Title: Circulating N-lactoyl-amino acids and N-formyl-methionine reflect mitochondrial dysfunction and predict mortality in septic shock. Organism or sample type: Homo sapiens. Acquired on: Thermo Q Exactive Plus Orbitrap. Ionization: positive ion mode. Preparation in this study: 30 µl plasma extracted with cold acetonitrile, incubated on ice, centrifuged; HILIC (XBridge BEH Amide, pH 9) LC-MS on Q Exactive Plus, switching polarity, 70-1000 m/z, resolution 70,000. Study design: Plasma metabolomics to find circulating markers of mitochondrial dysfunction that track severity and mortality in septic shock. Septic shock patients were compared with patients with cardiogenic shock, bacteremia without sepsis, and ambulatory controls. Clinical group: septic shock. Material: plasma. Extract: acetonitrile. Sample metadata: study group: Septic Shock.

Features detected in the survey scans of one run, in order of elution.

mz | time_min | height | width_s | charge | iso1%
234.024 | 4.24 | 1.4e5 | 6 | - | -
341.180 | 4.24 | 9.2e4 | 6 | - | -
158.093 | 4.24 | 7.7e4 | 9 | - | -
311.146 | 4.24 | 7.3e4 | 7 | - | -
75.031 | 4.24 | 5.1e4 | 5 | - | -
364.142 | 4.24 | 4.4e4 | 14 | - | -
667.275 | 4.26 | 7.6e5 | 6 | 1 | 31
188.067 | 4.26 | 5.6e5 | 5 | - | -
366.187 | 4.26 | 4.1e5 | 5 | - | -
297.154 | 4.26 | 4.0e5 | 6 | - | -
319.136 | 4.26 | 2.8e5 | 4 | - | -
165.063 | 4.26 | 2.4e5 | 17 | - | -
154.084 | 4.26 | 2.0e5 | 6 | - | -
577.348 | 4.26 | 1.6e5 | 8 | 2 | 97
235.092 | 4.26 | 1.3e5 | 6 | - | -
232.030 | 4.26 | 1.3e5 | 5 | - | -
655.296 | 4.26 | 1.1e5 | 13 | - | -
579.262 | 4.26 | 9.0e4 | 8 | - | -
434.936 | 4.26 | 8.4e4 | 6 | 3 | 44
701.259 | 4.26 | 8.2e4 | 5 | - | -
190.107 | 4.26 | 7.8e4 | 16 | - | -
150.077 | 4.26 | 7.2e4 | 6 | - | -
508.313 | 4.26 | 7.1e4 | 7 | 3 | 72
146.118 | 4.26 | 6.9e4 | 5 | - | -
184.064 | 4.26 | 6.3e4 | 6 | - | -
286.114 | 4.26 | 5.9e4 | 7 | - | -
266.105 | 4.26 | 4.9e4 | 8 | - | -
445.270 | 4.26 | 4.7e4 | 7 | - | -
522.989 | 4.26 | 4.5e4 | 6 | - | -
115.087 | 4.28 | 7.6e5 | 8 | - | -
176.029 | 4.28 | 5.3e5 | 5 | - | -
353.219 | 4.28 | 4.5e5 | 6 | 2 | 48
132.066 | 4.28 | 2.5e5 | 6 | - | -
90.055 | 4.28 | 2.2e5 | 6 | - | -
103.050 | 4.28 | 1.8e5 | 7 | - | -
555.335 | 4.28 | 1.8e5 | 7 | 2 | 54
533.322 | 4.28 | 1.7e5 | 7 | 2 | 42
599.362 | 4.28 | 1.6e5 | 7 | 2 | 70
581.148 | 4.28 | 1.5e5 | 12 | - | -
621.374 | 4.28 | 1.5e5 | 6 | 2 | 72
